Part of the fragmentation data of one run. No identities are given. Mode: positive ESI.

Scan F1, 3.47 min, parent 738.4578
	738.4477 100%
	730.4279 19%
	729.9348 28%
	671.3235 15%
	527.3001 15%
	525.2879 23%
	305.1567 21%
	177.1116 18%
	175.0986 15%
	133.0863 41%

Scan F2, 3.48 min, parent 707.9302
	707.9228 100%
	699.3991 9%
	653.3389 5%
	613.3436 6%
	525.2952 6%
	481.2610 8%
	437.2394 7%
	283.1731 6%
	177.1115 11%
	133.0862 33%

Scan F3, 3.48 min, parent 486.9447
	485.2798 14%
	481.9370 32%
	481.2639 100%
	479.9423 19%
	474.2715 33%
	473.9392 38%
	437.2346 16%
	393.2089 22%
	349.1830 14%
	133.0880 15%

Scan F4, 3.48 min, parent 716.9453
	716.9403 100%
	710.4049 22%
	708.4316 15%
	707.9231 18%
	569.3182 15%
	525.2903 16%
	437.2393 15%
	393.2109 18%
	261.1287 14%
	133.0865 27%

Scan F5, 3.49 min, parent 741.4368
	741.4279 100%
	739.4496 30%
	738.9500 45%
	738.4462 65%
	732.9161 15%
	730.4340 14%
	729.9352 16%
	525.2899 11%
	393.2060 14%
	133.0858 25%

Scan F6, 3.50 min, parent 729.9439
	729.9340 100%
	721.4167 13%
	525.2977 6%
	391.2129 5%
	221.1376 5%
	151.1003 5%
	137.0581 6%
	133.0854 29%
	131.0709 5%
	99.0439 5%

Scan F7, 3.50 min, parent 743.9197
	741.9296 47%
	741.4288 89%
	740.9247 100%
	740.3952 12%
	732.9088 8%
	732.4161 13%
	525.2897 9%
	481.2610 7%
	437.2386 11%
	133.0851 11%

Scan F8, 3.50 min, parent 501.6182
	499.9608 36%
	496.6064 59%
	496.2729 100%
	495.9409 84%
	494.9552 22%
	494.2859 63%
	493.9321 22%
	489.2806 21%
	488.9454 35%
	177.1059 19%

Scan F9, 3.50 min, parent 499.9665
	496.2729 100%
	495.9417 90%
	494.2874 87%
	493.9352 33%
	492.9659 44%
	489.2769 29%
	488.9477 59%
	481.2607 26%
	437.2313 27%
	133.0867 41%

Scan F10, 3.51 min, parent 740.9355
	738.9511 62%
	738.4500 100%
	732.4121 20%
	729.9395 16%
	569.3117 19%
	525.2891 21%
	481.2638 15%
	393.2119 10%
	177.1107 18%
	133.0861 30%

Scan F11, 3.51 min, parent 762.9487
	762.9376 100%
	760.9617 70%
	760.4620 63%
	754.9277 6%
	752.4466 7%
	751.9501 14%
	569.3094 5%
	437.2331 8%
	243.1206 6%
	133.0850 19%

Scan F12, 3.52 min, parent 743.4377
	741.9268 42%
	741.4269 89%
	740.9236 100%
	739.9553 14%
	732.9074 10%
	732.4045 12%
	525.2863 10%
	481.2629 16%
	349.1836 11%
	133.0862 30%

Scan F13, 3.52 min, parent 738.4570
	734.4539 29%
	732.4207 32%
	729.9421 41%
	525.2836 38%
	393.2135 45%
	349.1866 29%
	217.1042 28%
	177.1136 42%
	166.0872 29%
	133.0861 100%

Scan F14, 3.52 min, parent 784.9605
	784.9490 100%
	782.9749 52%
	782.8751 12%
	782.4725 47%
	781.9713 10%
	773.9780 16%
	481.2614 13%
	261.1326 11%
	177.1100 16%
	133.0851 31%

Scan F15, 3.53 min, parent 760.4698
	760.4617 100%
	754.4240 6%
	752.4501 10%
	751.9514 13%
	525.2867 6%
	481.2661 6%
	349.1868 5%
	305.1551 6%
	177.1136 7%
	133.0858 14%

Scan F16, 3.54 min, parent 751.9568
	751.9464 100%
	744.4362 9%
	569.3046 7%
	526.2896 7%
	525.2975 7%
	481.2622 9%
	375.1988 7%
	225.1112 7%
	133.0854 20%
	131.0702 8%

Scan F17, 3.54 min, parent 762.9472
	762.9403 100%
	760.9596 38%
	760.4591 51%
	754.4276 8%
	751.9518 12%
	525.2905 11%
	481.2630 10%
	327.1973 7%
	177.1100 9%
	133.0852 28%

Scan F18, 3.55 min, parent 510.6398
	508.9516 36%
	508.6146 36%
	501.9664 40%
	459.2838 38%
	371.2277 43%
	283.1731 38%
	265.1677 35%
	221.1383 50%
	177.1121 100%
	133.0849 72%

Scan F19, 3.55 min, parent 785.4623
	783.4781 68%
	782.9774 100%
	782.4738 95%
	777.4360 20%
	773.9521 30%
	525.2896 19%
	481.2583 23%
	437.2365 21%
	177.1137 24%
	133.0858 54%

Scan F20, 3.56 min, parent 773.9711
	773.9617 100%
	752.6153 11%
	624.2277 10%
	569.3276 11%
	525.2839 11%
	481.2638 13%
	177.1174 13%
	155.0706 10%
	133.0858 19%
	131.0728 16%

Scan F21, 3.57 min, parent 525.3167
	525.3112 100%
	523.6389 33%
	523.2851 14%
	518.3000 17%
	517.9574 21%
	516.3095 18%
	431.2503 15%
	415.2524 16%
	239.1493 14%
	133.0861 34%

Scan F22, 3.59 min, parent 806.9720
	806.9629 100%
	804.9897 43%
	804.4872 69%
	613.3441 8%
	570.3118 6%
	569.3139 7%
	481.2616 7%
	419.2373 7%
	397.2489 7%
	134.0865 8%

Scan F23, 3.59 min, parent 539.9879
	539.9824 100%
	538.3081 63%
	532.6384 19%
	530.9901 45%
	525.3134 20%
	416.2609 19%
	283.1780 20%
	177.1109 25%
	133.0862 35%
	131.0688 21%

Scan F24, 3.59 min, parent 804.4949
	804.4839 100%
	771.3125 11%
	707.7639 11%
	699.3609 12%
	657.3760 10%
	640.8833 10%
	635.3488 13%
	309.2813 11%
	195.1297 10%
	133.0858 19%

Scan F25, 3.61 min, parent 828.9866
	827.0095 57%
	826.5045 100%
	819.4890 19%
	817.9883 15%
	705.9168 16%
	613.3396 15%
	243.1228 21%
	177.1146 21%
	144.0820 15%
	133.0869 18%

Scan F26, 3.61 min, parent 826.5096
	818.9877 59%
	818.5007 80%
	613.3427 59%
	525.2839 82%
	349.1734 86%
	283.1738 93%
	191.1044 59%
	177.1094 100%
	133.0862 86%
	109.0278 61%

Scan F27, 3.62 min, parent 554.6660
	554.6617 100%
	551.6788 26%
	503.3102 15%
	459.2789 14%
	372.8920 12%
	371.2288 20%
	199.1298 13%
	199.0990 11%
	177.1109 11%
	133.0842 34%

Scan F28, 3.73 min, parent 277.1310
	219.0523 9%
	203.0909 17%
	185.0446 15%
	172.9216 6%
	158.0524 12%
	157.0497 100%
	133.0489 8%
	122.9476 6%
	115.0388 11%
	105.0212 6%

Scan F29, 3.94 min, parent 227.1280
	227.1258 100%
	225.0668 7%
	186.9565 6%
	181.9499 16%
	145.9320 11%
	133.1025 7%
	127.0509 7%
	108.0172 7%
	105.0377 6%
	95.0464 7%

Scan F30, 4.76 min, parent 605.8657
	605.8580 100%
	603.8787 48%
	603.3773 32%
	597.8523 24%
	597.3452 31%
	595.8663 24%
	595.3774 22%
	172.1403 23%
	171.1374 72%
	127.1136 20%

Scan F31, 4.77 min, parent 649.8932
	649.8865 100%
	647.9130 27%
	647.4097 48%
	641.8792 16%
	641.3688 23%
	639.4041 19%
	638.8937 22%
	177.1090 16%
	171.1380 46%
	133.0859 17%

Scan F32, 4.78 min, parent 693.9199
	693.9111 100%
	691.9354 36%
	691.4363 56%
	685.8994 18%
	682.9213 19%
	525.2838 17%
	437.2424 17%
	393.2128 20%
	171.1383 68%
	155.0731 22%

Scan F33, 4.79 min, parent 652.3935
	650.8888 12%
	650.3881 36%
	649.8823 100%
	649.3632 13%
	642.3731 14%
	641.8875 21%
	641.3670 21%
	261.1396 12%
	172.1410 21%
	171.1382 28%

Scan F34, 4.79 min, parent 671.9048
	671.8987 100%
	669.9254 30%
	669.4240 67%
	661.4041 34%
	660.9053 23%
	437.2396 18%
	331.1690 15%
	172.1398 35%
	171.1372 70%
	133.0855 14%

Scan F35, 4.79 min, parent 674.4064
	672.9003 56%
	672.4044 78%
	671.9028 100%
	671.3666 29%
	670.9332 15%
	664.3834 16%
	663.3857 16%
	331.1812 15%
	177.1161 14%
	171.1378 66%

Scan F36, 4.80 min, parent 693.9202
	693.9120 100%
	691.9325 48%
	691.4336 69%
	685.4061 11%
	682.9296 14%
	671.8605 9%
	177.1132 13%
	172.1426 16%
	171.1371 70%
	133.0859 18%

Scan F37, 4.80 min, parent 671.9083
	669.9275 43%
	669.4240 89%
	663.8939 16%
	663.3848 25%
	661.4033 22%
	660.9028 27%
	171.1378 100%
	133.0844 15%
	127.1114 27%
	111.0445 17%

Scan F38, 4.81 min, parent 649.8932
	647.9113 47%
	647.4122 34%
	642.3799 24%
	641.8716 26%
	641.3687 50%
	639.9141 30%
	639.3996 29%
	638.8930 33%
	171.1375 100%
	133.0854 27%

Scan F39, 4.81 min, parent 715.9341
	713.9519 30%
	713.4465 100%
	707.9169 18%
	653.3350 14%
	327.2012 17%
	217.1060 14%
	177.1096 16%
	172.1418 14%
	171.1376 81%
	133.0854 28%

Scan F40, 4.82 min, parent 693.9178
	693.9119 100%
	691.9418 26%
	691.4370 58%
	685.4025 17%
	683.4286 10%
	682.9229 17%
	525.3036 6%
	481.2640 8%
	172.1399 11%
	171.1379 47%

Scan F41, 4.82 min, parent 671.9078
	669.9291 67%
	669.4225 95%
	663.8958 20%
	663.3790 38%
	661.9125 19%
	661.4131 33%
	660.9050 74%
	177.1148 22%
	172.1430 38%
	171.1385 100%

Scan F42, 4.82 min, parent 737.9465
	737.9402 100%
	735.9703 32%
	735.4655 62%
	730.4423 15%
	729.9090 16%
	525.2866 18%
	376.2049 15%
	349.1842 18%
	171.1391 94%
	133.0848 19%

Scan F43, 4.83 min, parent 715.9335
	715.9271 100%
	713.9527 45%
	713.4501 84%
	707.4116 15%
	705.4380 19%
	704.9290 24%
	619.3299 12%
	481.2572 15%
	177.1120 14%
	171.1368 83%

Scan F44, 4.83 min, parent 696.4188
	694.9150 33%
	694.4107 42%
	693.9089 100%
	693.3898 20%
	686.3965 16%
	685.9028 13%
	481.2597 15%
	177.1129 15%
	172.1423 15%
	171.1380 43%

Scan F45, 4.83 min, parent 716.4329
	716.4270 100%
	713.9509 67%
	713.4501 82%
	707.9106 13%
	707.4115 28%
	705.4398 20%
	704.9362 17%
	437.2376 14%
	171.1379 64%
	133.0881 12%

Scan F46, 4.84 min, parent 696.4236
	694.9178 33%
	694.4130 50%
	693.9115 100%
	693.3807 21%
	685.9043 8%
	685.3950 10%
	177.1106 10%
	172.1400 7%
	171.1382 49%
	133.0856 10%

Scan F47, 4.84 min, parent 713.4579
	713.4478 100%
	707.4133 17%
	705.9481 8%
	705.4438 12%
	704.9355 10%
	481.2563 8%
	375.1991 11%
	171.1381 38%
	133.0851 18%
	131.0710 10%

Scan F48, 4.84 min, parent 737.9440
	737.9345 100%
	735.9691 36%
	735.4610 38%
	729.4298 12%
	727.4468 12%
	481.2640 11%
	305.1508 11%
	172.1407 17%
	171.1384 60%
	133.0845 24%

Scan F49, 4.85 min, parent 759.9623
	757.9764 72%
	757.9021 19%
	757.4734 87%
	751.4338 15%
	749.4619 31%
	748.9667 21%
	305.1518 23%
	177.1160 21%
	171.1387 100%
	133.0831 16%

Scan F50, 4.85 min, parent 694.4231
	694.4143 100%
	692.4373 15%
	691.9341 35%
	691.4316 32%
	685.4025 20%
	683.4159 30%
	682.9240 15%
	195.1235 16%
	172.1396 15%
	171.1382 60%

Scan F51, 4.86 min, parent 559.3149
	559.3080 100%
	556.9509 11%
	532.2189 8%
	530.5690 7%
	349.1900 8%
	339.1653 7%
	217.1046 7%
	177.1089 12%
	171.1368 17%
	127.1124 9%

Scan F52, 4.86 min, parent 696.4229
	694.9150 40%
	694.4117 42%
	693.9127 100%
	693.3859 29%
	685.4007 21%
	671.8806 8%
	217.1039 11%
	172.1444 9%
	171.1376 62%
	127.1135 9%

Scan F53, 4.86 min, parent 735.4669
	735.4575 100%
	729.9319 19%
	729.4224 27%
	727.4567 23%
	569.3120 18%
	221.1407 15%
	172.1431 19%
	171.1392 99%
	133.0894 19%
	127.1077 15%

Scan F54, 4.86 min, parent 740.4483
	738.9416 49%
	738.4338 63%
	737.9372 100%
	737.4161 27%
	729.9257 14%
	393.2108 11%
	349.1841 11%
	172.1424 24%
	171.1378 43%
	133.0850 10%

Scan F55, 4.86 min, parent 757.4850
	757.4745 100%
	752.4351 12%
	749.4431 23%
	748.9691 24%
	243.1223 14%
	177.1105 14%
	172.1404 15%
	171.1382 67%
	133.0853 13%
	127.1129 16%

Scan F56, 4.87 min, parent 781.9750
	780.4470 40%
	779.9879 64%
	779.4742 74%
	773.4496 37%
	771.9901 18%
	771.4651 22%
	261.1329 20%
	177.1164 18%
	171.1371 100%
	133.0870 34%

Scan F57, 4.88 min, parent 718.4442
	716.9261 29%
	716.4284 100%
	715.9230 90%
	715.3878 42%
	707.9191 25%
	707.4139 17%
	525.2913 14%
	261.1301 23%
	171.1377 77%
	133.0860 17%

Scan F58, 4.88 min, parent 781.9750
	781.9669 100%
	780.4436 18%
	779.9933 59%
	779.4845 66%
	773.4516 13%
	481.2503 11%
	331.1751 12%
	305.1568 14%
	171.1379 43%
	133.0854 15%

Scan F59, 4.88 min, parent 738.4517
	736.4595 34%
	735.9628 26%
	735.4664 44%
	729.4158 25%
	727.4526 18%
	519.3439 11%
	172.1411 13%
	171.1382 100%
	133.0866 15%
	111.0442 15%

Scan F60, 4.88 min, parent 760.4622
	760.4544 100%
	758.4782 19%
	757.9861 57%
	757.4717 50%
	751.9423 26%
	749.4583 15%
	437.2279 17%
	172.1430 28%
	171.1379 96%
	133.0858 35%

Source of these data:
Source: Homo sapiens
Acquired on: maXis
Study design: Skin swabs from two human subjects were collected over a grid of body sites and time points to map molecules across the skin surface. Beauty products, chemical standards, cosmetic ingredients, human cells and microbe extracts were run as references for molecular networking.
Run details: material: skin swab
Study: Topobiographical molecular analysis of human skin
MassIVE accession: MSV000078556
